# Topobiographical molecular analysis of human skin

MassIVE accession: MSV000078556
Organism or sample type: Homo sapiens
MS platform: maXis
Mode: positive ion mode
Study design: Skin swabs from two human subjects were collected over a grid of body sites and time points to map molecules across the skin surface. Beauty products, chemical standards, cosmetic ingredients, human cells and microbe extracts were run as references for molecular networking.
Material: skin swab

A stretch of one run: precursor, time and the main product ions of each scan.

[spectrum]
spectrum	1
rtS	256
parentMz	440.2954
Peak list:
91.052 <15>,
93.070 <17>,
95.086 <17>,
105.067 <20>,
117.067 <12>,
119.087 <17>,
129.072 <11>,
133.067 <19>,
137.135 <13>,
142.080 <12>,
143.087 <16>,
152.073 <12>,
159.110 <18>,
183.081 <12>,
185.130 <18>,
187.111 <35>,
189.160 <13>,
206.123 <14>,
215.137 <15>,
231.132 <18>,
283.203 <29>,
301.217 <95>,
302.218 <14>,
303.230 <20>,
319.226 <100>,
320.229 <21>,
321.146 <12>,
321.244 <13>,
337.220 <14>,
353.207 <16>,
393.142 <17>,
394.240 <23>,
424.247 <15>,
425.211 <20>,
437.191 <20>,
438.243 <13>

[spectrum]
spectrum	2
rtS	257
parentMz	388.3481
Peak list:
95.083 <24>,
105.070 <18>,
107.083 <19>,
125.104 <15>,
129.092 <18>,
139.110 <15>,
141.039 <15>,
144.095 <15>,
171.103 <18>,
186.126 <15>,
188.095 <15>,
189.165 <16>,
195.170 <27>,
205.167 <20>,
207.136 <16>,
208.027 <16>,
208.173 <15>,
229.135 <15>,
233.116 <15>,
240.162 <17>,
249.182 <20>,
287.195 <16>,
291.185 <16>,
301.680 <15>,
309.203 <26>,
312.097 <16>,
312.223 <16>,
314.141 <18>,
349.282 <20>,
357.741 <18>,
368.157 <19>,
369.195 <16>,
373.213 <15>,
374.196 <15>,
386.190 <16>,
386.287 <100>

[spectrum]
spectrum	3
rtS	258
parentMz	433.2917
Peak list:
97.101 <4>,
107.086 <6>,
117.069 <3>,
125.096 <9>,
145.100 <3>,
171.102 <7>,
189.112 <7>,
227.128 <100>,
228.131 <11>,
245.138 <60>,
246.141 <8>,
247.139 <3>,
255.209 <21>,
256.215 <3>,
397.221 <47>,
398.223 <10>,
415.232 <95>,
416.235 <30>,
417.239 <5>,
431.242 <16>

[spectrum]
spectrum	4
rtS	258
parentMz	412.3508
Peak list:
93.071 <13>,
97.097 <16>,
107.084 <36>,
109.101 <15>,
125.095 <24>,
135.116 <17>,
137.135 <15>,
144.101 <26>,
151.113 <13>,
153.092 <15>,
157.049 <49>,
171.100 <87>,
173.130 <14>,
187.150 <15>,
189.112 <60>,
191.176 <28>,
215.178 <38>,
216.184 <13>,
227.128 <100>,
233.191 <23>,
245.139 <18>,
261.109 <17>,
335.219 <46>,
353.213 <14>,
379.251 <20>,
397.222 <59>,
410.288 <47>

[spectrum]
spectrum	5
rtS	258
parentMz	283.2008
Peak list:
95.089 <9>,
101.062 <8>,
103.054 <8>,
105.068 <7>,
107.049 <100>,
111.040 <9>,
133.064 <30>,
133.098 <13>,
133.114 <8>,
139.070 <7>,
141.054 <9>,
147.077 <10>,
147.115 <9>,
151.057 <7>,
158.995 <9>,
161.060 <8>,
163.037 <9>,
165.128 <7>,
166.164 <8>,
167.106 <8>,
183.063 <8>,
184.084 <7>,
189.126 <36>,
190.985 <8>,
191.145 <8>,
209.150 <8>,
229.987 <7>,
235.166 <7>,
246.124 <10>,
251.008 <9>,
251.174 <7>,
253.097 <7>,
253.122 <9>,
264.123 <8>,
268.100 <10>,
273.163 <8>

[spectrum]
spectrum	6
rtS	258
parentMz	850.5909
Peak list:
91.056 <4>,
121.100 <5>,
135.116 <5>,
137.094 <3>,
147.113 <8>,
153.128 <4>,
165.128 <3>,
207.067 <3>,
243.208 <6>,
261.221 <5>,
279.230 <20>,
280.236 <4>,
297.240 <5>,
298.247 <3>,
328.246 <3>,
416.243 <4>,
418.261 <100>,
419.265 <23>,
420.261 <9>,
421.259 <5>,
455.220 <3>,
471.187 <3>

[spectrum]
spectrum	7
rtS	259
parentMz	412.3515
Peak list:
95.086 <17>,
103.000 <8>,
107.087 <13>,
121.103 <16>,
122.063 <8>,
125.095 <12>,
131.081 <19>,
135.116 <12>,
144.105 <15>,
145.100 <13>,
147.117 <15>,
157.051 <16>,
158.054 <8>,
165.126 <9>,
171.102 <19>,
189.114 <9>,
191.182 <28>,
215.176 <21>,
227.128 <32>,
233.188 <14>,
234.055 <9>,
242.098 <8>,
245.134 <14>,
287.951 <10>,
297.235 <12>,
311.202 <11>,
315.150 <9>,
335.221 <18>,
336.225 <9>,
342.203 <8>,
373.690 <8>,
379.248 <16>,
397.222 <21>,
398.240 <12>,
409.250 <8>,
410.289 <100>

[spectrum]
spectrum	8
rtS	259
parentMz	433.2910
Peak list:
97.102 <5>,
107.084 <4>,
125.094 <4>,
135.081 <5>,
161.134 <5>,
171.100 <6>,
189.113 <3>,
213.110 <3>,
227.128 <100>,
228.131 <14>,
241.143 <5>,
245.138 <64>,
246.142 <5>,
255.211 <8>,
295.186 <3>,
396.283 <3>,
397.221 <33>,
398.227 <5>,
399.230 <3>,
415.233 <89>,
416.235 <26>,
417.249 <4>,
431.250 <5>

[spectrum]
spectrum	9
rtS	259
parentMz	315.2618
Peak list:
95.089 <5>,
103.056 <6>,
105.035 <40>,
106.033 <4>,
109.103 <5>,
123.087 <5>,
129.067 <10>,
129.101 <5>,
130.050 <30>,
147.076 <18>,
149.059 <100>,
149.089 <5>,
150.065 <15>,
151.109 <6>,
152.153 <6>,
169.150 <6>,
171.114 <5>,
173.127 <5>,
186.188 <4>,
218.103 <5>,
223.188 <5>,
225.144 <5>,
229.077 <5>,
232.188 <4>,
237.106 <4>,
245.096 <6>,
247.089 <5>,
249.187 <5>,
253.043 <5>,
253.141 <7>,
257.171 <4>,
260.100 <6>,
281.160 <5>,
295.193 <5>,
296.184 <6>,
313.205 <13>

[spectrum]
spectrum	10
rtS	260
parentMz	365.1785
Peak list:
99.043 <22>,
126.103 <22>,
128.987 <18>,
135.082 <20>,
137.094 <21>,
147.086 <22>,
160.990 <20>,
166.057 <20>,
176.001 <19>,
183.063 <49>,
187.041 <18>,
191.073 <23>,
191.101 <19>,
206.125 <18>,
219.089 <48>,
221.090 <23>,
223.129 <18>,
231.177 <20>,
233.049 <19>,
240.082 <18>,
241.208 <20>,
243.099 <26>,
249.112 <18>,
261.957 <20>,
274.153 <22>,
294.230 <20>,
311.215 <18>,
323.080 <18>,
327.185 <26>,
332.700 <25>,
335.258 <20>,
345.191 <45>,
351.239 <18>,
356.145 <20>,
363.208 <100>,
363.283 <18>

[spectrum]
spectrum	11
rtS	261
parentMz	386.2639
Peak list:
96.092 <23>,
100.115 <20>,
105.072 <22>,
127.074 <20>,
130.006 <21>,
131.021 <19>,
139.110 <20>,
181.059 <20>,
213.024 <21>,
213.114 <25>,
219.092 <30>,
225.096 <21>,
237.104 <30>,
241.131 <20>,
253.103 <20>,
260.117 <25>,
271.195 <21>,
292.194 <19>,
301.155 <23>,
311.215 <40>,
311.304 <24>,
315.090 <22>,
327.186 <23>,
345.191 <52>,
354.234 <30>,
362.168 <27>,
363.207 <22>,
364.206 <20>,
367.217 <35>,
368.226 <19>,
369.314 <23>,
370.190 <31>,
372.235 <27>,
384.273 <100>,
384.332 <19>,
384.428 <20>

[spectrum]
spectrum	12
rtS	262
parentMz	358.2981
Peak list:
105.033 <16>,
144.101 <4>,
145.048 <5>,
155.143 <9>,
162.113 <10>,
163.076 <100>,
164.078 <14>,
207.151 <3>,
211.098 <3>,
215.160 <6>,
235.987 <3>,
246.080 <3>,
276.168 <3>,
285.174 <3>,
299.187 <9>,
323.222 <4>

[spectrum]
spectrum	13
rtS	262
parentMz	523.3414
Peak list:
105.068 <11>,
107.051 <8>,
117.070 <12>,
125.097 <9>,
128.062 <9>,
129.068 <17>,
131.085 <31>,
141.070 <17>,
143.084 <9>,
145.101 <13>,
154.077 <11>,
159.081 <11>,
162.020 <13>,
169.107 <9>,
173.130 <10>,
179.047 <16>,
181.046 <8>,
187.150 <15>,
197.130 <15>,
215.138 <11>,
219.135 <8>,
233.152 <11>,
239.144 <15>,
257.153 <21>,
258.153 <12>,
275.160 <11>,
309.224 <10>,
327.231 <62>,
328.237 <10>,
345.242 <100>,
346.247 <23>,
430.238 <13>,
505.265 <10>,
506.257 <18>,
507.262 <15>,
520.301 <10>

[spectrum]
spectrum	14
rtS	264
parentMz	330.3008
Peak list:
95.083 <4>,
105.032 <22>,
125.098 <5>,
141.166 <8>,
149.058 <100>,
151.089 <4>,
159.116 <4>,
169.057 <5>,
169.154 <8>,
187.101 <5>,
188.171 <4>,
191.113 <4>,
193.126 <10>,
205.118 <4>,
209.150 <4>,
211.130 <23>,
217.123 <4>,
221.058 <5>,
232.124 <5>,
235.163 <4>,
256.140 <5>,
258.116 <4>,
259.164 <4>,
261.194 <5>,
271.190 <58>,
272.190 <13>,
273.192 <6>,
275.194 <7>,
277.173 <7>,
293.211 <14>,
295.192 <7>,
295.220 <5>,
297.200 <5>,
312.212 <4>,
327.681 <4>,
328.245 <9>

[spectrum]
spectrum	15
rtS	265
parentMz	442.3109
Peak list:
91.053 <13>,
93.069 <9>,
105.071 <12>,
115.052 <18>,
116.061 <10>,
119.085 <9>,
122.025 <10>,
128.064 <11>,
129.070 <12>,
131.084 <12>,
133.101 <9>,
145.100 <17>,
147.116 <10>,
167.104 <15>,
169.125 <9>,
171.118 <30>,
187.149 <9>,
189.127 <15>,
201.168 <14>,
203.142 <12>,
207.137 <11>,
219.172 <18>,
257.222 <9>,
261.220 <11>,
267.211 <19>,
285.222 <58>,
286.223 <14>,
303.233 <100>,
304.237 <12>,
305.242 <10>,
321.241 <63>,
322.244 <21>,
396.257 <9>,
397.266 <9>,
425.242 <12>,
426.266 <26>

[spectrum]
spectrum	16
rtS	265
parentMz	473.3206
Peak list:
105.070 <11>,
107.085 <9>,
116.016 <12>,
117.067 <7>,
119.086 <10>,
121.100 <8>,
133.100 <11>,
144.014 <10>,
145.100 <14>,
151.113 <9>,
161.129 <8>,
162.021 <24>,
177.131 <9>,
208.142 <8>,
215.176 <9>,
233.076 <10>,
241.194 <9>,
259.205 <19>,
261.108 <23>,
267.179 <9>,
277.215 <100>,
278.220 <11>,
279.224 <8>,
295.224 <35>,
296.221 <10>,
309.190 <7>,
327.199 <21>,
328.204 <8>,
370.240 <28>,
371.235 <8>,
380.224 <8>,
437.257 <8>,
438.234 <14>,
455.256 <48>,
456.244 <41>,
457.260 <11>

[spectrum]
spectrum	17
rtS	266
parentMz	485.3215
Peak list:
116.015 <25>,
117.065 <22>,
119.085 <38>,
134.036 <25>,
144.013 <22>,
149.131 <24>,
162.022 <36>,
175.063 <25>,
179.143 <23>,
207.107 <26>,
211.061 <23>,
217.123 <23>,
223.132 <24>,
226.147 <24>,
245.122 <26>,
248.136 <24>,
249.149 <61>,
261.110 <93>,
262.115 <36>,
265.142 <28>,
284.047 <24>,
289.220 <100>,
307.217 <45>,
323.663 <24>,
382.241 <31>,
411.219 <24>,
418.158 <23>,
451.246 <29>,
451.325 <23>,
452.263 <41>,
452.304 <32>,
467.259 <70>,
468.243 <55>,
469.252 <35>,
482.348 <31>,
483.254 <57>

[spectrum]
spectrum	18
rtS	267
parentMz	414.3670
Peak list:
105.033 <21>,
109.063 <36>,
114.063 <20>,
127.076 <21>,
127.857 <19>,
144.109 <20>,
149.090 <18>,
179.106 <21>,
195.096 <18>,
195.118 <20>,
197.159 <18>,
207.134 <18>,
213.006 <22>,
227.127 <25>,
227.165 <18>,
245.137 <34>,
261.224 <19>,
263.123 <20>,
287.115 <21>,
295.225 <26>,
296.087 <22>,
317.214 <18>,
319.214 <18>,
328.182 <18>,
337.237 <46>,
354.190 <18>,
360.288 <21>,
363.821 <19>,
367.208 <19>,
381.214 <18>,
394.282 <20>,
399.234 <29>,
400.248 <80>,
411.248 <29>,
412.242 <26>,
412.307 <100>

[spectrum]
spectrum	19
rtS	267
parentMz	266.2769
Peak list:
94.070 <26>,
105.039 <26>,
105.070 <27>,
107.077 <42>,
112.073 <30>,
125.036 <27>,
127.109 <25>,
133.064 <26>,
134.105 <25>,
139.112 <27>,
144.149 <35>,
149.055 <23>,
150.072 <32>,
151.084 <35>,
167.019 <28>,
169.081 <27>,
172.025 <23>,
178.123 <30>,
180.132 <23>,
196.119 <25>,
199.104 <23>,
203.104 <25>,
215.141 <30>,
228.122 <23>,
229.126 <23>,
234.222 <23>,
236.236 <93>,
246.223 <25>,
248.238 <100>,
249.149 <20>,
249.184 <25>,
256.079 <27>,
264.232 <46>

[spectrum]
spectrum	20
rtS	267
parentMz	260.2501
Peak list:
88.075 <11>,
91.051 <11>,
105.033 <13>,
106.085 <100>,
107.088 <13>,
125.087 <10>,
139.065 <11>,
144.116 <11>,
155.144 <21>,
161.096 <12>,
199.167 <92>,
200.167 <14>,
207.136 <22>,
209.081 <12>,
213.151 <10>,
217.085 <10>,
218.026 <11>,
219.096 <11>,
225.153 <12>,
227.048 <11>,
242.208 <21>,
243.219 <12>,
248.124 <10>,
255.214 <11>,
258.097 <15>,
260.251 <22>

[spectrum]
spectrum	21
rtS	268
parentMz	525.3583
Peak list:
105.071 <17>,
107.093 <11>,
116.018 <24>,
117.070 <19>,
119.086 <16>,
131.049 <10>,
131.084 <20>,
143.085 <14>,
145.101 <10>,
149.041 <10>,
163.024 <13>,
193.121 <15>,
206.171 <10>,
209.152 <13>,
213.166 <16>,
217.162 <20>,
235.165 <14>,
259.168 <15>,
267.152 <16>,
268.168 <11>,
287.205 <11>,
309.217 <11>,
311.236 <18>,
329.250 <47>,
330.249 <15>,
341.144 <10>,
347.261 <100>,
348.258 <53>,
389.151 <12>,
429.187 <10>,
473.295 <13>,
508.285 <21>,
522.285 <14>,
522.342 <13>,
523.219 <43>,
523.275 <25>

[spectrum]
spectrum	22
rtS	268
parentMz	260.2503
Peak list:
106.088 <100>,
115.061 <25>,
127.076 <25>,
139.072 <27>,
161.134 <25>,
163.106 <34>,
167.021 <34>,
179.196 <27>,
183.111 <32>,
199.170 <95>,
200.014 <27>,
207.146 <31>,
241.140 <26>,
242.222 <30>,
243.111 <29>,
245.133 <25>

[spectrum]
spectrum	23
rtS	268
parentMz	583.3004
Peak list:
95.050 <37>,
105.068 <39>,
116.063 <42>,
128.062 <37>,
137.096 <44>,
143.085 <68>,
146.104 <39>,
149.068 <37>,
151.109 <53>,
165.095 <40>,
171.067 <40>,
171.116 <54>,
198.092 <44>,
200.149 <47>,
231.144 <40>,
245.139 <37>,
247.135 <44>,
262.163 <37>,
265.146 <53>,
267.153 <100>,
268.162 <37>,
282.214 <40>,
324.139 <56>,
337.111 <42>,
344.225 <39>,
381.222 <40>,
387.212 <40>,
404.182 <40>,
414.206 <39>,
451.168 <42>,
494.780 <42>,
500.653 <40>,
523.202 <54>,
525.305 <75>,
536.344 <44>,
581.356 <82>

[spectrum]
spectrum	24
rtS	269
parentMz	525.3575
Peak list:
97.065 <12>,
105.033 <10>,
107.081 <12>,
109.101 <24>,
115.054 <12>,
119.085 <21>,
121.061 <15>,
121.105 <11>,
127.076 <19>,
153.065 <10>,
161.096 <11>,
163.075 <11>,
168.110 <10>,
193.157 <12>,
209.133 <10>,
217.159 <17>,
221.141 <11>,
227.134 <10>,
227.173 <12>,
241.088 <12>,
241.162 <12>,
245.130 <11>,
268.167 <12>,
271.197 <15>,
291.162 <14>,
311.244 <15>,
329.247 <37>,
347.259 <100>,
348.262 <27>,
367.166 <10>,
392.150 <11>,
447.447 <11>,
462.719 <12>,
490.259 <17>,
523.218 <16>,
523.276 <22>

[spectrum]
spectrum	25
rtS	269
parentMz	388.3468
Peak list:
145.050 <3>,
183.173 <9>,
207.173 <4>,
211.081 <4>,
250.054 <3>,
296.851 <3>,
386.290 <100>

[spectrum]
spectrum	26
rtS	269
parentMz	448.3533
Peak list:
95.086 <35>,
105.072 <32>,
119.086 <29>,
120.088 <27>,
123.115 <35>,
129.069 <28>,
133.101 <56>,
145.104 <82>,
147.121 <31>,
151.110 <24>,
173.134 <27>,
199.147 <46>,
227.126 <72>,
261.110 <31>,
306.243 <35>,
307.259 <32>,
308.268 <37>,
309.258 <92>,
310.265 <36>,
327.272 <34>,
337.256 <58>,
339.208 <25>,
351.139 <28>,
355.264 <61>,
356.264 <51>,
373.269 <97>,
374.280 <31>,
412.248 <27>,
412.283 <58>,
428.284 <33>,
429.277 <26>,
430.293 <100>,
431.296 <33>,
433.210 <40>,
445.281 <43>,
446.286 <76>

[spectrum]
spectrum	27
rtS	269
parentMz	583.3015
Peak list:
95.052 <40>,
105.072 <29>,
115.072 <33>,
117.069 <85>,
119.085 <31>,
125.003 <35>,
135.082 <32>,
139.105 <29>,
144.014 <36>,
145.099 <31>,
155.106 <36>,
158.074 <29>,
160.085 <29>,
201.118 <36>,
245.147 <36>,
261.107 <43>,
265.140 <31>,
279.153 <39>,
299.677 <31>,
361.164 <31>,
363.112 <31>,
369.112 <32>,
370.810 <32>,
399.219 <33>,
421.262 <31>,
427.196 <31>,
445.040 <33>,
523.213 <41>,
533.310 <43>,
547.703 <41>,
580.164 <35>,
580.284 <33>,
580.342 <59>,
581.335 <65>,
581.368 <69>,
583.295 <100>

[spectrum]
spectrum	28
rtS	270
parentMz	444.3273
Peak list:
93.072 <4>,
105.074 <5>,
107.085 <8>,
109.101 <5>,
122.026 <4>,
128.062 <6>,
131.085 <5>,
143.082 <4>,
147.079 <3>,
149.100 <4>,
167.106 <8>,
171.115 <5>,
173.131 <4>,
185.116 <5>,
189.163 <6>,
191.142 <8>,
203.184 <3>,
207.173 <8>,
217.147 <4>,
227.136 <4>,
287.235 <16>,
288.240 <5>,
305.248 <100>,
306.250 <27>,
307.254 <9>,
323.258 <70>,
324.262 <9>,
325.262 <5>,
339.237 <4>,
389.190 <4>,
398.274 <8>,
399.278 <4>,
409.261 <4>,
426.258 <4>,
442.253 <5>,
442.312 <4>

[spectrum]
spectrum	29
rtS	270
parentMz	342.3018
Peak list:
105.034 <86>,
106.036 <7>,
116.984 <6>,
121.066 <7>,
121.099 <6>,
144.102 <7>,
149.060 <6>,
155.114 <7>,
162.930 <6>,
163.075 <100>,
163.154 <6>,
164.076 <31>,
169.854 <9>,
181.157 <18>,
182.157 <7>,
195.176 <6>,
197.044 <6>,
199.170 <19>,
225.165 <7>,
227.108 <6>,
240.011 <7>,
243.176 <7>,
259.107 <8>,
263.194 <7>,
264.111 <6>,
279.199 <6>,
283.189 <64>,
284.190 <20>,
285.167 <6>,
291.111 <6>,
291.192 <6>,
301.131 <7>,
305.216 <16>,
306.214 <6>,
325.199 <6>,
332.652 <7>

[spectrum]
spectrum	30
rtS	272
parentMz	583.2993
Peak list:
111.082 <47>,
125.100 <53>,
135.083 <51>,
137.095 <53>,
141.115 <43>,
149.058 <45>,
157.101 <47>,
195.085 <45>,
198.109 <55>,
199.008 <43>,
214.078 <47>,
217.100 <43>,
220.142 <47>,
235.154 <49>,
245.133 <41>,
267.155 <100>,
268.100 <45>,
273.146 <41>,
275.125 <41>,
280.187 <49>,
295.154 <43>,
306.141 <47>,
339.120 <45>,
349.133 <43>,
353.138 <47>,
357.192 <45>,
365.135 <65>,
477.274 <55>,
502.081 <59>,
518.288 <47>,
546.233 <43>,
556.410 <57>,
581.222 <63>,
581.276 <57>,
581.322 <94>,
581.354 <100>

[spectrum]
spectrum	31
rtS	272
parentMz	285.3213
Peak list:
240.232 <100>,
241.236 <14>

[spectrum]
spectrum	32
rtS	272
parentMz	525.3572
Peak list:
105.030 <20>,
105.069 <27>,
117.069 <30>,
121.097 <18>,
129.072 <30>,
131.086 <50>,
141.094 <21>,
145.100 <25>,
147.110 <20>,
155.086 <43>,
171.117 <34>,
181.096 <27>,
197.020 <20>,
199.107 <21>,
211.156 <27>,
215.139 <32>,
215.179 <19>,
223.081 <20>,
226.138 <19>,
259.203 <19>,
275.161 <20>,
293.231 <27>,
305.155 <21>,
311.234 <37>,
329.249 <100>,
330.248 <30>,
347.257 <49>,
348.261 <27>,
365.136 <32>,
432.268 <25>,
472.277 <19>,
492.262 <27>,
509.276 <41>,
523.210 <22>,
523.257 <32>,
523.320 <23>

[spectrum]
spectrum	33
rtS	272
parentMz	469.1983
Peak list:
106.038 <27>,
107.081 <27>,
147.113 <27>,
150.033 <27>,
158.069 <26>,
159.116 <29>,
161.095 <33>,
175.150 <30>,
181.120 <26>,
194.022 <34>,
195.012 <28>,
211.147 <40>,
215.144 <28>,
233.075 <40>,
239.100 <31>,
259.097 <27>,
261.109 <100>,
262.113 <50>,
279.156 <27>,
283.126 <28>,
283.167 <31>,
299.113 <30>,
315.167 <29>,
317.243 <33>,
345.181 <28>,
345.244 <28>,
350.145 <27>,
365.245 <30>,
378.173 <28>,
410.232 <28>,
422.238 <31>,
449.295 <31>,
453.262 <34>,
460.745 <28>,
466.263 <44>,
467.263 <66>

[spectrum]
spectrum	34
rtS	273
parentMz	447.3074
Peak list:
105.036 <21>,
119.083 <8>,
121.030 <16>,
126.096 <8>,
145.065 <11>,
149.023 <43>,
149.060 <68>,
150.061 <13>,
167.034 <9>,
188.158 <8>,
193.085 <20>,
203.022 <10>,
213.111 <8>,
227.127 <52>,
237.076 <12>,
237.183 <8>,
241.143 <53>,
243.149 <13>,
245.138 <26>,
259.156 <25>,
260.163 <9>,
261.116 <10>,
281.101 <10>,
291.046 <11>,
295.141 <8>,
304.855 <8>,
323.248 <12>,
330.105 <8>,
347.229 <8>,
411.234 <31>,
412.237 <13>,
422.320 <9>,
429.244 <100>,
430.258 <25>,
431.260 <13>,
439.754 <11>

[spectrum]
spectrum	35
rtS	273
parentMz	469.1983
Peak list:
114.054 <22>,
125.056 <23>,
137.097 <25>,
157.096 <26>,
187.036 <28>,
194.086 <23>,
205.118 <27>,
207.139 <21>,
209.116 <22>,
209.153 <21>,
216.067 <27>,
222.123 <22>,
223.099 <23>,
227.132 <21>,
233.167 <25>,
239.156 <26>,
249.181 <23>,
261.108 <100>,
269.182 <23>,
279.126 <23>,
287.216 <23>,
299.164 <27>,
309.164 <25>,
317.211 <22>,
319.236 <21>,
406.283 <23>,
415.131 <28>,
430.300 <26>,
431.831 <22>,
443.163 <22>,
449.290 <23>,
452.279 <30>,
460.233 <29>,
466.247 <32>,
467.259 <68>,
467.340 <23>

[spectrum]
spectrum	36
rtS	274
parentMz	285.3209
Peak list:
95.085 <7>,
96.982 <7>,
101.104 <8>,
106.085 <8>,
109.067 <6>,
109.099 <7>,
113.058 <11>,
119.083 <7>,
126.096 <6>,
131.108 <7>,
142.975 <7>,
146.094 <5>,
159.123 <8>,
166.039 <6>,
169.083 <6>,
178.038 <8>,
181.986 <6>,
183.108 <6>,
200.123 <8>,
212.105 <6>,
222.971 <7>,
223.090 <7>,
225.998 <5>,
226.073 <7>,
235.169 <6>,
240.232 <100>,
241.236 <5>,
243.235 <6>,
245.142 <6>,
249.093 <7>,
249.181 <6>,
258.087 <6>,
270.040 <7>,
272.109 <6>,
274.136 <6>,
279.013 <7>

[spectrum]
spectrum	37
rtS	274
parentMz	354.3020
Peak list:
91.053 <8>,
105.031 <7>,
105.072 <6>,
109.100 <6>,
129.078 <7>,
135.088 <6>,
135.115 <7>,
137.132 <7>,
146.106 <7>,
151.070 <7>,
159.077 <8>,
165.069 <8>,
165.169 <7>,
175.105 <7>,
176.106 <6>,
189.089 <9>,
193.121 <8>,
193.156 <21>,
198.129 <7>,
207.174 <6>,
223.132 <7>,
229.102 <8>,
247.145 <9>,
265.220 <6>,
273.137 <6>,
282.077 <7>,
291.192 <9>,
295.187 <100>,
296.194 <29>,
297.199 <16>,
302.202 <7>,
316.248 <11>,
323.738 <6>,
334.752 <7>,
336.270 <8>,
339.221 <10>

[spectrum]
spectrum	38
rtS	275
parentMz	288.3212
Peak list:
100.111 <5>,
106.086 <29>,
107.089 <11>,
111.082 <5>,
114.067 <5>,
135.117 <7>,
141.084 <6>,
155.109 <6>,
163.144 <6>,
169.153 <6>,
174.136 <7>,
187.147 <5>,
191.142 <6>,
199.169 <6>,
204.052 <6>,
209.151 <5>,
218.188 <5>,
227.169 <8>,
231.138 <10>,
233.113 <5>,
234.071 <5>,
235.209 <5>,
237.152 <6>,
240.079 <6>,
240.227 <6>,
241.236 <9>,
245.180 <6>,
247.070 <5>,
253.173 <6>,
264.062 <6>,
266.093 <6>,
267.807 <6>,
269.155 <7>,
271.190 <100>,
272.194 <18>,
286.293 <11>

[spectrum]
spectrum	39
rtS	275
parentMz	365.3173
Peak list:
93.070 <55>,
109.102 <62>,
110.066 <48>,
126.050 <57>,
136.069 <52>,
149.060 <64>,
151.101 <48>,
152.120 <60>,
156.073 <95>,
157.118 <48>,
167.070 <50>,
174.992 <62>,
183.079 <52>,
183.119 <52>,
199.104 <50>,
210.120 <64>,
212.099 <60>,
221.078 <62>,
238.142 <57>,
240.228 <62>,
247.088 <50>,
262.214 <100>,
265.136 <64>,
267.059 <57>,
269.152 <64>,
279.096 <55>,
285.224 <52>,
317.136 <52>,
323.077 <93>,
327.253 <50>,
329.200 <64>,
346.249 <52>,
348.205 <64>,
351.258 <52>,
358.204 <69>,
363.184 <64>

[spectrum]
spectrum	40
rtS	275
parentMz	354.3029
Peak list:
95.042 <11>,
98.095 <14>,
107.083 <12>,
109.098 <8>,
117.070 <11>,
136.053 <9>,
159.066 <10>,
159.108 <10>,
161.101 <9>,
167.067 <11>,
176.046 <10>,
177.055 <12>,
178.999 <9>,
181.107 <10>,
193.157 <39>,
201.182 <10>,
203.110 <10>,
207.139 <9>,
209.136 <10>,
255.204 <10>,
256.110 <9>,
275.207 <12>,
295.190 <100>,
296.193 <25>,
297.195 <11>,
312.030 <11>,
317.204 <8>,
326.164 <11>,
331.149 <9>,
334.733 <9>,
339.228 <19>,
344.704 <13>,
351.209 <11>,
352.309 <11>
